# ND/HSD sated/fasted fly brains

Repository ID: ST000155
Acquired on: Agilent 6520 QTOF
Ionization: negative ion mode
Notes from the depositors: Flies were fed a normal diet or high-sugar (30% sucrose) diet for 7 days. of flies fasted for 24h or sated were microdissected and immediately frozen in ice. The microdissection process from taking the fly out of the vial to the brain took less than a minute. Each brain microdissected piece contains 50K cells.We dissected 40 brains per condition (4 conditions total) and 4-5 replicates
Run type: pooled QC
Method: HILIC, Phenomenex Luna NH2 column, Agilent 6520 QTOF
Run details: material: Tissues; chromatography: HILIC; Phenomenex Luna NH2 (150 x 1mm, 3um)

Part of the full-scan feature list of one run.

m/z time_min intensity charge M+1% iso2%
227.129 8.35 1.4e4 1 13 3
247.044 8.35 3.2e3 - - -
153.055 8.38 4.1e3 - - -
157.123 8.40 1.1e5 1 11 1
171.011 8.48 7.3e3 - - -
207.012 8.57 4.3e3 1 16 -
267.073 8.60 3.5e3 1 16 -
143.107 8.77 2.1e4 1 12 -
232.924 8.93 3.5e3 - - -
599.318 9.00 3.4e3 1 29 -
597.303 9.13 8.1e3 - - -
598.306 9.18 2.8e3 - - -
816.572 9.22 7.4e3 1 50 18
129.092 9.22 6.4e3 1 10 -
814.558 9.23 1.5e4 1 45 -
812.543 9.25 8.6e3 1 52 -
772.546 9.27 3.2e3 1 37 -
595.287 9.32 2.0e4 1 34 -
810.524 9.33 4.0e3 1 53 -
808.510 9.38 8.8e3 1 48 -
824.482 9.38 3.2e3 1 52 -
786.529 9.42 2.7e5 1 44 -
593.272 9.42 5.6e3 1 33 -
822.467 9.45 3.0e3 - - -
784.513 9.47 2.5e5 1 43 -
806.494 9.47 7.4e3 1 50 -
180.066 9.48 3.6e4 1 12 -
772.513 9.53 2.6e3 - - -
782.496 9.55 2.6e5 1 41 -
804.478 9.55 7.5e3 1 44 -
569.272 9.55 6.7e3 - - -
820.451 9.55 2.8e3 1 53 -
760.511 9.57 3.2e4 1 41 19
803.466 9.57 4.2e3 - - -
780.481 9.60 3.1e5 1 42 -
802.462 9.62 8.9e3 - - -
758.496 9.63 5.1e4 1 43 -
778.466 9.65 1.5e5 1 45 -
818.436 9.65 3.7e3 - - -
756.481 9.67 4.9e4 1 45 -
800.448 9.68 5.4e3 1 52 -
816.423 9.68 2.7e3 1 40 -
182.012 9.70 1.2e4 - - -
754.466 9.72 1.9e4 1 44 -
734.495 9.72 3.4e3 1 31 -
732.481 9.73 6.0e3 1 44 -
730.466 9.78 3.6e3 1 46 -
248.972 9.82 3.3e3 - - -
247.042 9.92 4.3e3 - - -
208.934 9.95 2.7e3 - - -
242.176 10.10 5.3e3 - - -
124.007 10.18 1.0e5 1 4 6
271.003 10.20 7.8e3 - - -
249.026 10.22 3.6e3 - - -
286.977 10.27 3.2e3 - - -
118.050 10.57 5.8e3 - - -
127.051 10.68 6.3e3 - - -
145.061 10.72 6.5e4 1 7 -
183.017 10.73 3.0e3 - - -
167.043 10.77 9.3e3 - - -
313.113 10.77 6.5e3 - - -
319.026 10.78 2.6e3 - - -
232.924 10.97 5.5e3 - - -
116.964 11.15 4.3e3 - - -
228.931 11.20 2.8e3 - - -
194.939 11.22 2.9e3 - - -
188.939 11.23 7.7e3 - - -
294.902 11.23 4.4e3 - - -
254.959 11.25 2.8e3 1 20 -
334.895 11.25 2.7e3 - - -
270.941 11.35 3.7e3 - - -
276.941 11.37 2.5e3 - - -
204.970 11.38 4.5e3 - - -
198.965 11.38 3.4e3 - - -
352.944 11.40 5.8e3 - - -
392.937 11.42 2.8e3 - - -
474.939 11.42 2.6e3 - - -
286.973 11.43 7.4e3 - - -
328.983 11.45 2.0e4 1 9 -
154.061 11.45 1.6e4 1 10 -
181.008 11.45 5.8e3 - - -
176.044 11.45 3.4e3 - - -
141.016 11.47 1.7e5 1 5 1
246.980 11.47 1.9e4 1 7 -
176.983 11.47 1.4e4 1 12 -
434.947 11.47 6.0e3 - - -
59.014 11.48 3.2e4 - - -
368.975 11.48 9.6e3 - - -
427.016 11.48 9.4e3 1 13 5
450.978 11.48 8.4e3 1 14 -
127.001 11.48 2.8e3 - - -
258.985 11.48 2.7e3 - - -
532.980 11.50 6.9e3 1 15 -
263.011 11.50 6.2e3 1 8 -
516.949 11.50 4.7e3 1 16 -
614.980 11.50 3.9e3 - - -
305.022 11.52 2.3e4 - - -
410.986 11.52 1.9e4 - - -
345.014 11.52 1.8e4 1 11 -
492.989 11.52 1.1e4 1 17 -
